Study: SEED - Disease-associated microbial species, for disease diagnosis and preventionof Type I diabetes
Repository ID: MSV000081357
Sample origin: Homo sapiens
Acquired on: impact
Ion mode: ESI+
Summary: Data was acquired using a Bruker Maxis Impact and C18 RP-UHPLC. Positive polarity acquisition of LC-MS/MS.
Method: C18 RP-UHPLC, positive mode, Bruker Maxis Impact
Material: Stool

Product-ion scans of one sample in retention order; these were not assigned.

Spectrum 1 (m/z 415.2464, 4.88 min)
peak_list = {413.3227: 220, 412.3201: 353, 395.3148: 102, 394.3090: 169, 376.2961: 53, 301.2006: 70, 264.1674: 46, 242.1306: 55, 236.1744: 74, 230.1290: 139, 227.1359: 60, 217.1159: 120, 216.1129: 1000, 214.1490: 50, 189.1189: 51, 184.1234: 58, 172.1025: 100, 171.1080: 82, 170.1060: 458, 147.1233: 44, 144.0905: 78, 125.1006: 107, 118.0914: 63, 109.1050: 49, 107.0889: 60, 101.0635: 44, 97.1044: 61, 95.0884: 55}

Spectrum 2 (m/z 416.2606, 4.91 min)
peak_list = {416.2617: 60, 414.3449: 39, 396.3245: 38, 389.1014: 45, 288.1367: 123, 247.0957: 47, 242.1287: 101, 230.1292: 325, 228.2026: 55, 218.1092: 41, 217.1146: 144, 216.1130: 1000, 184.1214: 68, 180.1103: 35, 171.1114: 36, 170.1057: 351, 161.1392: 37, 151.1157: 42, 147.1214: 42, 147.0848: 39, 145.1055: 52, 144.0892: 90, 135.1215: 53, 133.1044: 46, 131.0933: 47, 125.0998: 39, 123.0830: 38, 107.0880: 55}

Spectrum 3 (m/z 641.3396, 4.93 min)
peak_list = {641.3402: 51, 639.3495: 37, 638.4151: 38, 518.2578: 57, 517.2539: 340, 516.2509: 1000, 432.1997: 61, 431.1953: 202, 430.1859: 97, 429.1797: 357, 413.1848: 46, 401.1825: 34, 329.1602: 80, 328.1534: 40, 303.1796: 50, 303.1443: 123, 302.1695: 58, 301.1654: 286, 223.1153: 47, 180.1077: 31}

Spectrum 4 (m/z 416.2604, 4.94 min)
peak_list = {416.2588: 100, 387.2187: 103, 370.2509: 78, 288.1360: 215, 273.2277: 77, 255.2188: 81, 242.1309: 239, 231.1307: 103, 230.1290: 460, 228.2041: 116, 224.1175: 106, 217.1162: 216, 216.1126: 1000, 184.1223: 173, 170.1063: 386, 161.1379: 122, 161.1004: 95, 159.1231: 92, 151.1179: 104, 147.1222: 103, 145.1063: 93, 144.0898: 90, 139.1164: 74, 133.1054: 128, 131.0896: 80, 125.0990: 82, 119.0889: 93, 109.1051: 125}

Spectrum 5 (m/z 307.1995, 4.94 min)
peak_list = {307.1979: 1000, 305.1807: 176, 305.1552: 121, 290.2218: 124, 247.0912: 92, 246.1890: 106, 245.1523: 79, 235.0932: 267, 231.1550: 87, 217.0837: 172, 199.0724: 104, 180.1086: 218, 165.0987: 90, 157.1058: 121, 149.1004: 106, 147.1229: 138, 145.1070: 121, 138.0967: 111, 135.1230: 97, 134.1001: 182, 133.1049: 167, 131.0885: 105, 119.0894: 97, 107.0899: 77, 105.0732: 145, 95.0887: 147, 93.0727: 80, 81.0732: 134}

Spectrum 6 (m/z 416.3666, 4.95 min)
peak_list = {416.3669: 1000, 399.3581: 46, 398.3553: 150, 288.1354: 16, 274.2340: 42, 273.2312: 180, 256.2242: 23, 255.2199: 107, 242.1302: 19, 230.1291: 42, 216.1130: 79, 184.1224: 15, 173.1396: 15, 170.1063: 27, 163.1186: 15, 162.1416: 27, 161.1385: 186, 159.1228: 33, 147.1227: 37, 145.1068: 17, 135.1213: 18, 133.1055: 15, 126.1319: 21, 124.1154: 14, 121.1052: 12, 114.0955: 25, 109.1052: 15, 107.0889: 12}

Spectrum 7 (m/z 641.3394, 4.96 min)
peak_list = {641.3408: 75, 639.3893: 53, 639.3231: 43, 638.4151: 42, 518.2568: 57, 517.2554: 350, 516.2510: 1000, 432.1987: 66, 431.1938: 226, 430.1838: 95, 429.1805: 404, 413.1851: 56, 401.1873: 48, 330.1646: 32, 329.1612: 97, 328.1522: 54, 303.1793: 45, 303.1470: 133, 302.1691: 85, 301.1649: 362, 257.1387: 46, 180.1082: 57, 158.1233: 32}

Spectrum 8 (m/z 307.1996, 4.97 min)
peak_list = {307.1990: 1000, 305.1844: 254, 262.2282: 101, 247.0898: 120, 246.1931: 130, 241.0810: 88, 235.0966: 247, 231.0637: 89, 217.0827: 147, 203.0661: 86, 193.1311: 112, 180.1084: 322, 161.1377: 116, 157.1075: 87, 149.1015: 177, 147.1226: 95, 138.0959: 95, 137.1006: 97, 137.0637: 109, 123.0854: 84, 121.1038: 117, 119.0887: 124, 117.0738: 89, 107.0878: 92, 105.0729: 150, 97.0693: 104, 95.0889: 155, 93.0736: 181}

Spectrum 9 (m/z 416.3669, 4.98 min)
peak_list = {416.3670: 1000, 399.3578: 48, 398.3558: 161, 274.2345: 41, 273.2312: 186, 256.2230: 28, 255.2201: 132, 230.1289: 14, 199.1552: 10, 173.1388: 16, 163.1180: 9, 162.1411: 26, 161.1384: 187, 159.1222: 25, 151.1176: 9, 149.1378: 11, 147.1222: 37, 145.1068: 20, 135.1217: 13, 133.1057: 12, 126.1317: 22, 124.1166: 14, 121.1044: 13, 119.0882: 10, 114.0954: 21, 107.0897: 14, 105.0741: 10, 95.0881: 9}

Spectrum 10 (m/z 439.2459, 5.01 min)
peak_list = {439.2448: 1000, 437.2674: 412, 436.2897: 403, 257.1609: 44, 251.1282: 55, 249.1566: 115, 180.1079: 57, 175.1180: 55, 171.1234: 43, 163.1182: 56, 161.1021: 53, 151.0788: 49, 149.1024: 68, 147.1232: 70, 145.1061: 48, 141.0712: 88, 135.0858: 76, 133.1066: 65, 131.0896: 76, 125.0993: 48, 125.0655: 53, 123.0844: 50, 121.1038: 78, 111.0842: 44, 109.1054: 46, 107.0885: 66, 105.0739: 60, 95.0878: 45}

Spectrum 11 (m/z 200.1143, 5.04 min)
peak_list = {200.1141: 337, 185.0912: 97, 176.9873: 40, 174.9908: 43, 149.1018: 30, 110.0608: 42, 109.0558: 1000, 108.0486: 162, 107.0766: 131, 106.0689: 158}

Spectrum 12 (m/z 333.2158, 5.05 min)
peak_list = {333.2153: 242, 331.2037: 67, 290.2215: 61, 273.2046: 31, 173.1389: 33, 151.0789: 42, 150.0677: 198, 149.0648: 1000, 145.1046: 33, 137.0627: 43, 135.1216: 40, 109.1060: 39, 107.0880: 50, 105.0737: 36, 105.0369: 264, 95.0891: 43, 95.0525: 30, 91.0569: 30}

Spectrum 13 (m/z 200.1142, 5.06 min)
peak_list = {200.1139: 380, 198.0988: 32, 185.0914: 70, 176.9873: 68, 174.9929: 35, 167.0794: 41, 165.0747: 40, 155.0909: 42, 110.0592: 54, 109.0560: 1000, 108.0479: 110, 107.0759: 141, 106.0687: 149, 80.0530: 70}

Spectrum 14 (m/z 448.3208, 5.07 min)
peak_list = {446.3202: 489, 446.2709: 311, 445.3186: 1000, 445.2691: 409, 429.3027: 268, 428.2986: 829, 371.2711: 260, 355.2751: 357, 337.2642: 208, 325.2646: 640, 309.2698: 743, 241.1518: 245, 227.1367: 296, 213.1722: 270, 199.1549: 259, 161.1384: 292, 159.1231: 289, 149.1374: 208, 149.0657: 367, 147.1221: 406, 145.1062: 468, 139.1166: 253, 133.1067: 232, 133.0701: 239, 125.1009: 282, 121.1054: 235, 109.1048: 230, 107.0885: 230}

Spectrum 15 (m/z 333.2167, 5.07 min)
peak_list = {333.2152: 226, 331.1974: 67, 331.1638: 33, 241.0875: 34, 175.0961: 33, 166.0655: 39, 165.0607: 365, 150.0691: 107, 149.0648: 1000, 147.0875: 41, 135.1234: 36, 135.0853: 44, 133.1046: 37, 131.0905: 35, 121.0325: 308, 119.0902: 31, 107.0860: 35, 105.0724: 47, 105.0371: 327, 95.0879: 31}

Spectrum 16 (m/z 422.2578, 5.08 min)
peak_list = {420.3163: 53, 420.2586: 195, 419.2545: 420, 405.3252: 131, 387.3138: 65, 377.2942: 87, 293.1996: 53, 257.1999: 192, 229.2028: 102, 187.1170: 61, 180.1082: 262, 169.1093: 58, 168.1081: 322, 159.1215: 57, 157.1035: 131, 151.1162: 51, 147.1210: 71, 147.0855: 55, 145.1056: 79, 133.1069: 50, 131.1223: 127, 131.0899: 91, 131.0734: 120, 130.0694: 1000, 115.0910: 95, 114.0953: 179, 108.0838: 54, 95.0895: 53}

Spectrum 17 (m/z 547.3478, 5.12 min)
peak_list = {547.3484: 242, 424.2662: 41, 423.2629: 304, 422.2596: 1000, 256.1621: 51, 255.1590: 270}

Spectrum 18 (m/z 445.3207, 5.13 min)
peak_list = {445.3203: 1000, 443.3348: 21, 443.2980: 24, 443.2574: 46, 429.3060: 33, 428.2999: 124, 427.3107: 26, 311.2149: 18, 253.2075: 17, 215.1876: 17, 197.1407: 22, 181.1022: 35, 171.1231: 21, 161.1387: 21, 159.1236: 23, 153.1053: 44, 149.1010: 17, 149.0649: 39, 147.1225: 22, 145.1074: 29, 137.0761: 19, 135.1223: 23, 133.1062: 22, 121.1056: 23, 119.0890: 19, 109.1052: 22, 107.0895: 16, 95.0877: 16}

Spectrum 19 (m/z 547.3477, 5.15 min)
peak_list = {547.3484: 230, 424.2662: 42, 423.2632: 304, 422.2599: 1000, 256.1627: 53, 255.1589: 281}

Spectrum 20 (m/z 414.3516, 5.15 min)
peak_list = {414.3515: 1000, 412.2870: 13, 398.3517: 20, 397.3444: 54, 396.3394: 146, 273.2282: 24, 272.2193: 38, 271.2163: 207, 255.2206: 21, 253.2046: 28, 163.1180: 17, 162.1419: 18, 161.1387: 158, 159.1236: 17, 149.1377: 15, 149.1009: 17, 147.1228: 15, 145.1070: 19, 135.1223: 13, 133.1064: 20, 131.0908: 14, 126.1338: 21, 124.1165: 14, 121.1050: 16, 119.0890: 15, 118.0904: 44, 114.0945: 28, 107.0889: 22}

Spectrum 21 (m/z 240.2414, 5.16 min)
peak_list = {240.2410: 1000, 233.0745: 30, 229.0768: 30, 227.0685: 33, 224.1423: 30, 219.0986: 30, 215.0677: 30, 215.0316: 34, 201.0513: 33, 195.0392: 33, 183.1811: 129, 177.0516: 38, 171.0356: 39, 163.0816: 120, 159.1236: 43, 153.0241: 30, 135.0460: 43, 129.0763: 30, 121.1073: 87, 109.1046: 61, 106.0418: 59, 105.0734: 45, 105.0374: 226, 95.0883: 64, 93.0712: 36, 91.0568: 46, 81.0722: 61, 71.0879: 43}

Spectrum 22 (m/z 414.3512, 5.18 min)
peak_list = {414.3518: 1000, 412.2791: 11, 397.3431: 46, 396.3395: 166, 394.2747: 11, 272.2185: 44, 271.2158: 200, 253.2049: 23, 213.1721: 18, 209.1254: 17, 163.1167: 13, 162.1409: 18, 161.1387: 152, 161.1058: 11, 151.1172: 11, 149.1370: 21, 149.1008: 12, 147.1217: 15, 135.1233: 11, 133.1066: 16, 126.1319: 20, 124.1160: 13, 123.0850: 15, 121.1058: 11, 119.0892: 13, 118.0895: 17, 114.0955: 26, 107.0896: 18}

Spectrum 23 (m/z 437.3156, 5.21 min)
peak_list = {435.2878: 1000, 434.2760: 51, 417.2755: 37, 339.2399: 34, 276.2075: 46, 267.2148: 32, 145.1075: 34, 133.1054: 31, 119.0890: 35, 107.0898: 34}

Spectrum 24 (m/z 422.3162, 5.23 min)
peak_list = {422.3180: 1000, 420.3619: 28, 420.2891: 617, 419.2564: 459, 405.3094: 35, 404.3042: 103, 387.3000: 20, 386.2941: 54, 324.2043: 46, 306.1926: 29, 301.1672: 37, 178.1051: 46, 161.1397: 28, 159.1244: 25, 149.1028: 21, 147.1222: 19, 145.1073: 22, 141.1337: 24, 135.1222: 22, 133.1063: 23, 124.0439: 264, 123.0837: 21, 121.1047: 22, 119.0903: 25, 109.1042: 27, 107.0892: 23, 95.0882: 31, 81.0730: 30}

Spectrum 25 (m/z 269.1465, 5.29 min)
peak_list = {269.1448: 93, 267.1676: 1000, 249.1569: 310, 239.1131: 58, 216.1169: 102, 215.0323: 68, 203.0657: 67, 197.0554: 61, 173.1371: 76, 171.1205: 65, 165.0995: 67, 161.1378: 101, 159.1247: 60, 154.0720: 56, 149.0641: 65, 145.1079: 99, 133.1054: 83, 133.0731: 57, 131.0912: 114, 123.0876: 74, 119.0886: 78, 109.1049: 74, 107.0897: 96, 105.0732: 117, 95.0885: 115, 93.0713: 118, 91.0561: 78, 79.0566: 75}

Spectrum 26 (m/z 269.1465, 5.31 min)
peak_list = {267.1671: 1000, 255.1042: 81, 250.1610: 67, 249.1563: 335, 247.0963: 69, 231.1038: 60, 216.1207: 120, 177.0488: 72, 165.0639: 93, 165.0133: 58, 161.1359: 86, 159.1229: 77, 157.0700: 62, 150.0667: 58, 149.1032: 69, 149.0644: 87, 145.1077: 84, 134.1111: 65, 133.1061: 121, 123.0854: 73, 119.0879: 139, 110.9805: 61, 109.1063: 72, 105.0723: 68, 95.0893: 164, 93.0740: 70, 91.0560: 85, 81.0715: 64}

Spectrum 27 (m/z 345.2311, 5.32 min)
peak_list = {345.2308: 437, 327.2180: 41, 299.2221: 48, 286.2122: 152, 285.2077: 1000, 284.2118: 424, 219.0852: 225, 216.0728: 90, 215.0885: 35, 207.0824: 62, 206.0759: 167, 205.0689: 56, 201.1097: 44, 201.0737: 66, 187.0941: 80, 186.0892: 42, 185.0809: 71, 184.0832: 151, 172.0457: 88, 170.0671: 86, 163.0816: 118, 162.0621: 84, 161.0776: 128, 160.0702: 36, 147.0626: 191, 146.0654: 351, 123.0602: 35, 105.0376: 93}

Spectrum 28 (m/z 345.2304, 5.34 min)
peak_list = {345.2305: 479, 335.1469: 47, 327.2187: 47, 301.2418: 53, 299.2231: 44, 286.2101: 175, 285.2076: 1000, 284.2131: 416, 242.0819: 62, 219.0850: 244, 216.0738: 117, 206.0766: 170, 201.0745: 54, 199.0968: 58, 187.0959: 82, 185.0827: 83, 184.0836: 161, 180.1101: 198, 172.0467: 52, 170.0679: 93, 163.0812: 150, 162.0633: 86, 161.0763: 132, 160.0688: 57, 147.0619: 190, 146.0662: 409, 105.0376: 209, 91.0583: 63}

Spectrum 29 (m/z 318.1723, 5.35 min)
peak_list = {258.0751: 40, 243.0825: 51, 242.0794: 480, 240.0663: 53, 224.0680: 342, 222.0550: 38, 206.0574: 207, 196.0728: 31, 181.1131: 61, 180.1093: 1000, 162.0987: 36, 152.0439: 33, 150.0693: 104, 149.0647: 123, 138.0963: 88, 137.0636: 59, 121.0942: 61, 120.0861: 47, 105.0379: 48}

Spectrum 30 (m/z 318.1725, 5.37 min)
peak_list = {258.0758: 38, 243.0838: 63, 242.0795: 567, 240.0615: 42, 225.0707: 46, 224.0687: 352, 222.0526: 31, 206.0564: 188, 198.0874: 35, 181.1137: 135, 180.1094: 1000, 162.0970: 36, 150.0686: 140, 149.0653: 166, 138.0959: 137, 138.0668: 46, 137.0650: 184, 126.0951: 38, 121.0923: 65, 120.0845: 45, 119.0884: 39, 107.0889: 31, 105.0374: 63, 95.0890: 34}

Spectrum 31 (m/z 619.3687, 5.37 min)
peak_list = {619.3690: 344, 617.3856: 54, 617.3591: 52, 540.0258: 64, 367.1667: 33, 328.1855: 69, 327.1805: 334, 316.1835: 192, 315.1802: 1000, 203.0954: 70, 202.0918: 530, 180.1090: 161, 148.0793: 155}

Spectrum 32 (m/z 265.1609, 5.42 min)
peak_list = {249.1558: 626, 245.0798: 272, 233.0793: 334, 224.1339: 1000, 215.1271: 280, 209.1274: 726, 193.0488: 303, 175.0367: 288, 173.1399: 382, 161.1369: 268, 149.0996: 477, 147.1244: 382, 145.1066: 423, 135.1212: 291, 135.0134: 311, 133.1077: 649, 131.0892: 457, 123.0850: 375, 121.1053: 268, 119.0878: 268, 117.0732: 259, 107.0896: 429, 105.0745: 678, 98.9912: 390, 95.0899: 434, 93.0731: 593, 91.0577: 662, 81.0743: 324}

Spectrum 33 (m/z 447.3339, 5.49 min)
peak_list = {447.3368: 1000, 445.3129: 156, 445.2725: 116, 444.3085: 264, 431.3330: 39, 430.3218: 121, 429.3181: 296, 413.3184: 48, 412.3065: 51, 411.3046: 167, 395.3088: 36, 393.2941: 93, 289.2281: 132, 287.2083: 36, 286.2043: 112, 271.2173: 45, 269.2006: 49, 267.1865: 49, 253.2050: 53, 211.1559: 37, 161.1405: 35, 159.1230: 50, 157.1078: 34, 153.1048: 52, 147.1231: 51, 145.1083: 47, 133.1068: 50, 109.1047: 55}

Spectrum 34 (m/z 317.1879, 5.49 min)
peak_list = {317.1869: 529, 315.3571: 82, 299.1760: 113, 219.1096: 152, 184.0838: 60, 180.0821: 85, 179.0775: 975, 163.0807: 52, 162.0744: 230, 161.0675: 125, 151.0806: 182, 150.0695: 83, 149.0657: 1000, 147.0869: 49, 135.1219: 44, 135.0841: 106, 134.0780: 276, 133.1070: 55, 133.0708: 561, 125.1001: 55, 119.0898: 66, 109.1055: 92, 107.0895: 57, 105.0744: 110, 105.0377: 379, 95.0888: 47, 93.0737: 43, 81.0743: 49}

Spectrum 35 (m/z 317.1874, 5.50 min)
peak_list = {317.1868: 496, 299.1776: 93, 219.1096: 120, 184.0833: 48, 180.0806: 82, 179.0772: 1000, 175.1190: 42, 163.0786: 55, 162.0732: 174, 161.0668: 135, 151.0802: 145, 150.0684: 71, 149.0659: 778, 135.0842: 68, 134.0773: 262, 133.1062: 47, 133.0702: 491, 125.1019: 42, 123.0842: 44, 119.0895: 46, 109.1051: 79, 107.0891: 54, 105.0733: 94, 105.0376: 246, 97.1055: 40, 95.0885: 79, 81.0729: 42, 79.0574: 49}

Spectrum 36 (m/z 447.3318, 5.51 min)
peak_list = {447.3349: 604, 445.3103: 479, 445.2728: 420, 444.3091: 870, 431.3307: 165, 430.3204: 358, 429.3170: 1000, 412.3083: 210, 411.3056: 600, 395.3106: 142, 394.2992: 137, 393.2935: 395, 289.2280: 563, 287.2110: 177, 286.2024: 336, 285.1972: 164, 271.2148: 169, 269.2010: 200, 267.1852: 164, 253.2049: 195, 251.1898: 151, 161.1394: 147, 159.1237: 224, 147.1224: 179, 145.1072: 206, 135.0859: 155, 109.1044: 146, 107.0900: 149}

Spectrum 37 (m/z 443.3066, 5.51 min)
peak_list = {443.3058: 1000, 441.3271: 648, 429.3173: 72, 424.3183: 33, 423.3162: 115, 411.3051: 44, 393.2947: 34, 286.2052: 31, 285.1961: 23, 255.2195: 20, 159.1244: 27, 153.1064: 21, 151.0816: 28, 149.1031: 23, 133.1056: 23}

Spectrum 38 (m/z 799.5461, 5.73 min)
peak_list = {602.9017: 37, 602.3997: 42, 426.7738: 84, 426.2720: 150, 417.2667: 41, 413.2762: 45, 412.2724: 276, 411.2691: 1000, 408.2609: 31}

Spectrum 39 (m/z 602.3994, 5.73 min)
peak_list = {463.2576: 51, 446.2489: 66, 445.2459: 238, 427.7768: 34, 427.2752: 175, 426.7739: 632, 426.2724: 1000, 418.2703: 32, 417.7682: 102, 417.2660: 172, 408.7629: 59, 408.2615: 106, 371.2747: 100, 353.2632: 41, 325.2674: 109}

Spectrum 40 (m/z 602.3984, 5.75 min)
peak_list = {600.4131: 76, 599.3692: 162, 585.3537: 156, 567.3398: 160, 549.3262: 86, 463.2565: 87, 445.2451: 267, 427.2747: 99, 426.7739: 383, 426.2716: 689, 417.2658: 142, 416.2556: 123, 415.2510: 737, 408.2632: 79, 398.2416: 131, 397.2390: 619, 379.2293: 109, 371.2754: 102, 325.2639: 77, 245.1501: 136, 228.1427: 119, 227.1382: 1000, 189.1204: 400, 171.1085: 267, 162.0610: 79, 153.0980: 124, 125.1015: 351, 97.1055: 77}

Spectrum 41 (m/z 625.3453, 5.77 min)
peak_list = {625.3452: 1000, 623.3663: 44, 623.0579: 133, 622.0544: 588, 558.0399: 25, 540.0292: 74, 478.0069: 26, 456.0062: 25, 438.2355: 80, 437.2336: 299, 415.2495: 24, 393.9896: 21, 227.1385: 73, 211.1031: 118, 189.1196: 22, 125.1006: 27}

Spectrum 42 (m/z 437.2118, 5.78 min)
peak_list = {437.2120: 1000, 435.2890: 314, 434.2787: 38, 381.3316: 43, 371.2263: 24, 303.1324: 22, 257.1771: 17, 255.2214: 21, 245.1777: 62, 215.1873: 20, 213.1741: 23, 201.1700: 18, 194.0891: 56, 187.1549: 20, 185.1402: 20, 161.1395: 23, 159.1242: 27, 157.1081: 23, 149.1031: 44, 148.0828: 29, 147.1221: 35, 135.1216: 27, 133.1077: 26, 131.0894: 19, 121.1065: 34, 119.0907: 22, 105.0750: 22, 93.0731: 26}

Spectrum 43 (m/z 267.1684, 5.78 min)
peak_list = {267.1685: 1000, 265.1508: 124, 263.1093: 44, 257.1138: 46, 249.1569: 301, 245.1621: 78, 227.1487: 51, 219.0645: 48, 215.0693: 50, 201.0556: 60, 199.0758: 55, 197.0205: 61, 191.1134: 42, 187.0345: 50, 163.0349: 46, 157.1022: 59, 149.1011: 68, 135.1222: 48, 135.0864: 79, 133.1066: 51, 119.0904: 80, 117.0738: 46, 109.1053: 46, 107.0890: 119, 105.0744: 61, 95.0888: 88, 93.0728: 79, 91.0590: 83}

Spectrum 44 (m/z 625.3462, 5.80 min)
peak_list = {625.3465: 1000, 623.3682: 32, 623.0572: 121, 622.0550: 471, 558.0430: 27, 540.0275: 61, 478.0103: 26, 476.0164: 17, 439.2411: 14, 438.2370: 78, 437.2335: 306, 415.2500: 22, 393.9866: 18, 227.1380: 74, 211.1037: 110, 189.1209: 18, 125.1017: 22}

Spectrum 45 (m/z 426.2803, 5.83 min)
peak_list = {424.2930: 125, 423.2906: 162, 405.3301: 125, 286.2584: 298, 285.2540: 1000, 275.2151: 82, 254.2609: 178, 163.0818: 78, 161.1403: 116, 161.1045: 97, 159.1246: 145, 157.1062: 82, 151.0816: 149, 149.1027: 341, 147.1227: 115, 145.1067: 89, 135.1230: 120, 135.0879: 85, 133.1063: 160, 131.0901: 95, 121.1059: 107, 119.0913: 83, 114.0964: 101, 109.1065: 144, 107.0887: 113, 105.0751: 90, 95.0893: 163, 93.0733: 97}

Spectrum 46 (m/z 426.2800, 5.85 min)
peak_list = {424.2936: 53, 423.2891: 89, 353.2117: 45, 341.1410: 64, 286.2584: 220, 285.2555: 1000, 275.2131: 47, 254.2587: 194, 175.1183: 72, 163.0844: 74, 161.1409: 97, 159.1248: 49, 155.0168: 59, 151.0817: 100, 149.1031: 76, 147.1209: 46, 145.1060: 71, 135.1227: 51, 135.0877: 59, 133.1059: 83, 121.1073: 71, 119.0910: 111, 114.0953: 50, 109.1061: 119, 107.0906: 69, 95.0893: 62, 93.0740: 58, 81.0720: 74}

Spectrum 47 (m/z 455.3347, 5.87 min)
peak_list = {455.3333: 1000, 453.3010: 161, 453.2648: 239, 453.2045: 70, 452.3199: 62, 452.2866: 59, 285.2549: 85, 201.1727: 59, 189.1348: 60, 171.1243: 64, 161.1384: 77, 161.1033: 83, 157.1080: 70, 151.0824: 79, 149.1393: 64, 149.1027: 175, 147.1229: 97, 145.1062: 83, 137.1029: 58, 135.1219: 138, 133.1075: 90, 131.0907: 60, 121.1061: 111, 119.0903: 114, 109.1075: 85, 107.0902: 168, 95.0895: 92, 93.0729: 66}

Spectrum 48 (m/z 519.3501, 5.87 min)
peak_list = {519.3497: 1000, 517.3992: 330, 517.3348: 551, 516.3965: 43, 516.3567: 57, 516.3275: 68, 503.3530: 29, 502.3399: 23, 501.3402: 52, 499.3228: 37, 487.3956: 35, 473.3103: 23, 471.2988: 28, 468.2938: 22, 467.2905: 78, 450.2773: 29, 449.2765: 73, 431.2632: 27, 279.1711: 26, 263.1702: 22, 261.1586: 24, 229.1422: 46, 193.1315: 20, 161.1407: 23, 147.1236: 20, 133.1071: 26, 125.1011: 22, 109.1040: 26}

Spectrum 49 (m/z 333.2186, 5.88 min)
peak_list = {333.2184: 599, 331.2029: 173, 287.1295: 48, 263.0875: 45, 247.0896: 67, 245.1240: 44, 245.0809: 75, 245.0543: 45, 231.0650: 49, 229.0837: 43, 193.0854: 56, 163.1176: 57, 159.1250: 82, 151.0810: 81, 150.0678: 158, 149.0660: 1000, 147.1175: 44, 143.0907: 46, 135.1228: 51, 133.1058: 92, 125.1033: 79, 121.1067: 53, 119.0899: 59, 109.1039: 89, 107.0905: 61, 105.0376: 359, 95.0891: 91, 93.0730: 91}

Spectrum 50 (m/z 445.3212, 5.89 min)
peak_list = {445.3222: 1000, 443.3103: 81, 443.2592: 93, 271.2179: 54, 255.2216: 31, 235.1145: 38, 201.1734: 25, 189.1729: 27, 179.0784: 29, 173.1404: 30, 161.1385: 37, 161.1018: 26, 159.1250: 51, 153.1045: 38, 151.0822: 39, 149.1383: 35, 149.1026: 46, 147.1223: 36, 145.1079: 25, 135.1230: 28, 133.1081: 42, 123.1218: 31, 123.0842: 27, 121.1067: 36, 109.1055: 35, 107.0898: 26, 105.0745: 26, 95.0902: 45}

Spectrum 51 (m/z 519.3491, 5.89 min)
peak_list = {519.3504: 1000, 517.4056: 685, 517.3354: 565, 516.3792: 56, 516.3438: 55, 502.3397: 23, 501.3380: 44, 499.3256: 28, 487.3958: 53, 467.2887: 41, 449.2765: 85, 431.2648: 28, 335.2331: 23, 333.2198: 21, 317.1857: 27, 279.1715: 21, 263.1729: 29, 261.1564: 45, 229.1430: 48, 192.0575: 21, 147.1235: 24, 135.1228: 21, 133.1075: 23, 131.0919: 21, 121.1072: 29, 109.1068: 24, 95.0894: 29, 93.0735: 21}
